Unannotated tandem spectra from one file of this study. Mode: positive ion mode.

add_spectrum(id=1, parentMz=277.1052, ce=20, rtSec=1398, msms=[(80.9478, 16), (103.9665, 4), (121.1013, 4), (127.8498, 5), (166.8853, 4), (167.0536, 5), (178.2255, 6), (182.8939, 6), (194.9673, 6), (198.0551, 7), (212.9777, 22), (216.0647, 4), (231.1744, 7), (233.0696, 8), (236.0238, 3), (248.9372, 5), (250.9727, 5), (253.0513, 4), (253.9862, 4), (254.0004, 9), (259.1322, 6), (277.1048, 100)])

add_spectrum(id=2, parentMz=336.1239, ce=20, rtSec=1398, msms=[(80.9479, 14), (122.9577, 3), (142.9564, 4), (144.0478, 4), (180.9898, 4), (230.8428, 4), (248.8528, 10), (249.8520, 6), (252.8969, 4), (253.8588, 4), (254.8566, 4), (266.8621, 2), (271.8672, 26), (272.8671, 11), (289.8790, 14), (289.8955, 3), (291.0986, 2), (298.9740, 4), (308.9005, 14), (313.1693, 6), (313.2090, 3), (318.1129, 68), (325.7313, 4), (336.1236, 100)])

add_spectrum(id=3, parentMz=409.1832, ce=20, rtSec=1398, msms=[(62.0187, 1), (77.0346, 2), (80.9480, 14), (86.9127, 2), (90.9767, 4), (107.9666, 4), (130.0209, 2), (134.8270, 2), (157.1050, 2), (170.9326, 2), (175.1696, 1), (220.9344, 5), (231.7365, 2), (232.1562, 3), (282.9047, 4), (291.6824, 2), (350.8936, 3), (355.7969, 2), (368.7899, 4), (385.7997, 2), (386.7986, 5), (402.0872, 2), (409.1828, 100)])

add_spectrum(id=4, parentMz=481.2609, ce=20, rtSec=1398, msms=[(75.9918, 2), (104.0699, 2), (232.1389, 2), (360.2108, 3), (386.2763, 2), (434.8669, 3), (440.1670, 3), (481.2634, 100)])

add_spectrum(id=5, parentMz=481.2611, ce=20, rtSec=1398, msms=[(54.0478, 3), (68.0600, 4), (80.9479, 5), (82.9679, 4), (89.0596, 5), (90.9613, 5), (91.1294, 4), (107.0053, 4), (111.0591, 3), (178.2147, 10), (301.8753, 14), (307.6825, 3), (319.8865, 14), (331.0998, 4), (350.1835, 5), (360.2081, 6), (398.8676, 5), (421.1889, 3), (426.7977, 4), (433.1355, 5), (434.8654, 9), (435.1316, 6), (459.4824, 4), (464.3733, 5), (481.2619, 100)])

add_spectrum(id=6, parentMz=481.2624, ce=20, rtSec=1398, msms=[(80.9479, 10), (89.0598, 7), (90.0316, 4), (90.9766, 9), (95.8765, 5), (147.0237, 5), (148.8967, 5), (178.2257, 13), (191.9720, 6), (198.9583, 5), (254.7897, 5), (270.1021, 5), (282.9054, 8), (301.8753, 19), (311.1273, 7), (329.2003, 8), (350.8917, 16), (360.2089, 6), (368.3923, 6), (408.8095, 5), (423.3823, 5), (434.8638, 6), (437.9894, 5), (441.1457, 6), (450.2306, 5), (458.0716, 6), (461.7920, 6), (481.2613, 100)])

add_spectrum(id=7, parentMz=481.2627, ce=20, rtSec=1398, msms=[(65.8992, 2), (69.0935, 4), (80.9479, 6), (89.0598, 6), (90.9397, 5), (90.9766, 6), (138.9279, 2), (169.1420, 3), (181.7936, 4), (252.9503, 4), (265.2489, 4), (282.9050, 5), (300.9165, 8), (301.8768, 8), (303.9337, 5), (319.8875, 7), (333.9940, 4), (340.8623, 5), (350.8930, 8), (360.2078, 7), (361.2555, 4), (434.8647, 7), (458.0003, 5), (475.2935, 4), (481.2623, 100)])

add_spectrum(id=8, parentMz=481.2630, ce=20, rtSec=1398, msms=[(56.9166, 2), (59.0777, 2), (178.2248, 8), (229.7889, 2), (261.1927, 2), (319.7440, 2), (335.7283, 3), (375.8652, 2), (404.9663, 2), (405.9793, 2), (434.8670, 3), (481.2630, 100)])

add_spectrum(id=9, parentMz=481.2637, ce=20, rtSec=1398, msms=[(64.8881, 3), (69.0993, 4), (81.9978, 2), (123.8438, 4), (178.2051, 4), (178.2287, 3), (179.9691, 2), (244.0927, 3), (275.9017, 3), (301.8769, 3), (312.2195, 4), (360.2101, 3), (411.8505, 3), (417.1227, 4), (440.1664, 5), (458.1719, 4), (459.8162, 4), (481.2634, 100)])

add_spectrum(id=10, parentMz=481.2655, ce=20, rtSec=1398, msms=[(64.9109, 2), (75.9093, 4), (80.9478, 8), (90.9766, 6), (99.9619, 4), (140.1541, 4), (178.2285, 13), (182.8698, 2), (230.2527, 3), (236.2491, 4), (241.0264, 4), (241.0398, 3), (251.8979, 4), (262.9217, 4), (282.9053, 10), (301.8758, 10), (350.8931, 10), (359.1693, 4), (360.8486, 2), (435.1375, 4), (481.2620, 100)])

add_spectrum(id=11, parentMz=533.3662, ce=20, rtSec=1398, msms=[(50.9891, 5), (61.9613, 4), (75.9341, 6), (80.9479, 10), (89.0598, 7), (90.9506, 6), (96.0897, 6), (105.0224, 5), (124.0807, 6), (133.0858, 8), (143.0532, 6), (170.9994, 7), (176.0612, 6), (254.8702, 7), (340.4108, 6), (364.4370, 7), (397.2251, 6), (459.2535, 7), (512.8170, 6), (528.8770, 6), (533.3672, 100)])

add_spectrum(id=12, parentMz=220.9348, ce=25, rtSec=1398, msms=[(84.9595, 6), (89.0595, 8), (90.0550, 4), (90.9767, 100), (102.9704, 4), (119.0849, 4), (145.9403, 3), (156.9693, 6), (157.8029, 3), (161.1320, 5), (165.0536, 4), (173.1582, 4), (180.0613, 3), (180.2314, 3), (198.0244, 17)])

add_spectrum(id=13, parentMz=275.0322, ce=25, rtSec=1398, msms=[(57.0687, 3), (80.9467, 4), (84.0797, 4), (84.9586, 6), (86.0952, 3), (90.9756, 4), (99.9860, 10), (105.0690, 7), (117.9967, 11), (121.0275, 7), (123.0795, 3), (125.9349, 32), (126.9428, 12), (136.0072, 3), (188.0338, 4), (189.0540, 12), (192.9397, 3), (195.0751, 100), (196.0785, 5), (196.1115, 21), (197.1147, 4), (206.9783, 4), (208.8820, 4), (209.9511, 5), (210.9501, 47), (211.9839, 4), (226.8933, 9), (228.9098, 4), (228.9608, 27), (229.9947, 3), (231.0834, 5), (233.9661, 7), (234.1849, 3), (252.8725, 3), (252.9509, 3), (275.0323, 92)])

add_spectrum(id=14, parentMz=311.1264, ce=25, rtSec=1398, msms=[(72.0352, 2), (73.8792, 1), (80.9478, 7), (90.9764, 5), (107.9669, 3), (142.9386, 100), (164.8888, 2), (183.9653, 4), (184.8888, 6), (185.1564, 1), (199.2313, 2), (199.9707, 2), (206.0258, 2), (248.0028, 2), (254.7576, 2), (265.1590, 5), (265.9143, 3), (283.1689, 6), (294.7007, 2), (311.1263, 58)])

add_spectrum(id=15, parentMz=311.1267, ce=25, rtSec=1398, msms=[(73.0287, 1), (80.9479, 2), (89.0599, 2), (90.9765, 3), (126.9896, 1), (129.0345, 1), (130.8423, 1), (132.0682, 2), (141.9586, 2), (142.9387, 100), (144.9572, 2), (167.1172, 1), (184.8884, 4), (187.9531, 1), (203.8769, 2), (212.9012, 2), (222.1661, 1), (223.1115, 2), (238.7750, 2), (242.8483, 1), (247.9034, 3), (265.1588, 7), (265.9146, 2), (278.9348, 1), (283.1696, 7), (288.9287, 2), (304.0036, 2), (311.1264, 68)])

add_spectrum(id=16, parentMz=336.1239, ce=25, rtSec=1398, msms=[(80.9478, 6), (84.9599, 8), (155.1380, 3), (198.9701, 2), (199.8828, 7), (209.8669, 9), (218.9054, 6), (248.8531, 5), (249.8512, 5), (253.8572, 4), (253.8969, 3), (254.8565, 4), (270.8692, 4), (271.8678, 28), (272.8672, 8), (276.1021, 7), (289.8792, 12), (290.1190, 5), (290.8771, 4), (294.8843, 6), (308.9006, 5), (312.9468, 4), (313.1693, 4), (318.1131, 88), (336.1239, 100)])

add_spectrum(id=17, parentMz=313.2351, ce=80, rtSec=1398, msms=[(51.9399, 13), (56.9649, 64), (58.9373, 6), (69.9845, 7), (74.9309, 7), (84.9598, 100), (91.0541, 18), (101.9605, 5), (102.9701, 21), (116.9721, 7), (120.9807, 8), (125.9861, 6), (130.9329, 54), (146.9054, 10), (148.9432, 20), (154.9327, 20), (158.9278, 13), (164.9156, 39), (172.9433, 36), (176.9381, 15), (182.9271, 8), (190.9539, 17), (204.9031, 6), (216.0185, 5), (241.9647, 6), (267.9637, 5), (296.0735, 5)])

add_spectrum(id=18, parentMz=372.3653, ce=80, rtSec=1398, msms=[(56.9649, 44), (57.9349, 5), (62.9897, 3), (74.9307, 8), (75.0262, 25), (80.9478, 6), (81.0001, 12), (84.9599, 60), (85.9458, 4), (92.0527, 6), (93.0367, 100), (96.9950, 15), (104.0162, 10), (116.0527, 75), (120.9808, 11), (125.9860, 8), (134.1393, 6), (143.9965, 8), (178.2245, 21), (184.9265, 3), (208.8302, 5), (230.0274, 5), (231.1156, 5), (248.7732, 6), (274.3279, 6), (357.1982, 5), (361.7127, 6)])

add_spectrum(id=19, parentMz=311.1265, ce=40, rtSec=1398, msms=[(51.9322, 3), (72.0444, 7), (75.0819, 2), (80.9478, 14), (82.9448, 9), (83.9263, 2), (84.9597, 13), (90.9765, 6), (93.0698, 5), (97.1010, 5), (99.0292, 4), (103.0261, 3), (124.9371, 4), (142.9387, 100), (176.9945, 4), (184.8889, 14), (224.9132, 4), (259.8757, 4), (265.1578, 5), (283.1700, 4), (311.1253, 8)])

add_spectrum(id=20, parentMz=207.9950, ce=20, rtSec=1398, msms=[(82.0288, 3), (84.9599, 67), (102.9703, 14), (115.9642, 12), (116.9621, 100), (119.9617, 4), (120.9807, 5), (125.9864, 41), (130.9776, 2), (134.9727, 41), (135.9567, 17), (136.9744, 3), (137.9723, 4), (143.9970, 22), (148.0756, 2), (153.9673, 4), (157.9885, 26), (158.9719, 4), (161.9721, 11), (162.0916, 3), (163.9878, 15), (164.0049, 36), (166.9884, 5), (167.0132, 4), (167.0567, 3), (179.9827, 23), (180.1745, 4), (181.9985, 20), (185.0137, 6), (190.0608, 3), (190.0867, 3), (190.1074, 4), (198.0243, 6), (202.9985, 3), (205.0145, 2), (205.9981, 17)])

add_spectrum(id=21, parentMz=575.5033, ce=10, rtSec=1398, msms=[(575.5031, 100)])

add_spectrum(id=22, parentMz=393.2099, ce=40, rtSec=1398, msms=[(72.9885, 1), (74.9942, 1), (80.9480, 5), (82.9449, 1), (86.1157, 1), (90.9767, 1), (92.9716, 1), (99.0415, 1), (173.0787, 2), (173.1472, 1), (178.2289, 1), (184.8887, 2), (211.0258, 1), (217.1046, 2), (220.9058, 1), (226.9987, 1), (228.9985, 4), (229.0360, 2), (229.9968, 2), (230.9936, 1), (243.1008, 6), (251.2796, 1), (265.1066, 1), (272.9964, 1), (279.1043, 1), (288.9674, 1), (291.0063, 1), (298.7335, 1), (306.9791, 1), (325.8290, 1), (356.7515, 1), (375.1807, 2), (393.2106, 100)])

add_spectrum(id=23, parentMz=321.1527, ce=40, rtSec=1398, msms=[(64.9774, 9), (71.1012, 6), (71.8962, 5), (80.9479, 18), (81.0699, 6), (84.9598, 24), (173.0784, 95), (184.0281, 6), (184.8594, 16), (184.8889, 17), (189.0427, 6), (192.9253, 7), (194.8448, 6), (202.1794, 6), (208.9207, 7), (215.0884, 6), (217.9327, 3), (236.9518, 10), (238.2333, 6), (270.8046, 5), (297.2393, 5), (303.1402, 6), (321.1519, 100)])

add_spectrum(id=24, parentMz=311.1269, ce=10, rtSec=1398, msms=[(142.9387, 2), (246.9051, 1), (247.9037, 1), (311.1266, 100)])

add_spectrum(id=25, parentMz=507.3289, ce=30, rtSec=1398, msms=[(57.0692, 2), (67.0536, 1), (71.0849, 2), (81.0692, 2), (86.0957, 1), (95.0849, 2), (104.1063, 2), (184.0722, 2), (252.2676, 2), (369.2403, 2), (387.0810, 6), (467.0380, 4), (507.3291, 100)])

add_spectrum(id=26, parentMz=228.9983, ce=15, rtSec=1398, msms=[(80.9479, 1), (113.0574, 3), (172.9719, 2), (184.9720, 1), (187.9763, 1), (188.0212, 4), (198.9876, 7), (202.9826, 10), (205.9870, 2), (206.0317, 6), (211.0254, 1), (216.9982, 5), (228.9982, 100)])

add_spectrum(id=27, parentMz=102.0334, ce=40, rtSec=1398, msms=[(56.9652, 2), (60.0447, 1), (61.0399, 100)])

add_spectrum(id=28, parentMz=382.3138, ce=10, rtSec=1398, msms=[(103.0750, 16), (175.1318, 4), (382.3142, 100)])

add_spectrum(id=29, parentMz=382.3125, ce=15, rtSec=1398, msms=[(58.0655, 1), (59.0495, 1), (103.0750, 48), (175.1314, 10), (382.3132, 100)])

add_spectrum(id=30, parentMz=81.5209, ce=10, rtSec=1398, msms=[(54.0341, 3), (56.9650, 100), (61.0076, 1), (70.0129, 3), (74.9756, 1), (79.0182, 18), (79.0544, 1)])

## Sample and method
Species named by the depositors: Homo sapiens
Study: Recurrent unidentified spectra of human urine (consensus spectra)
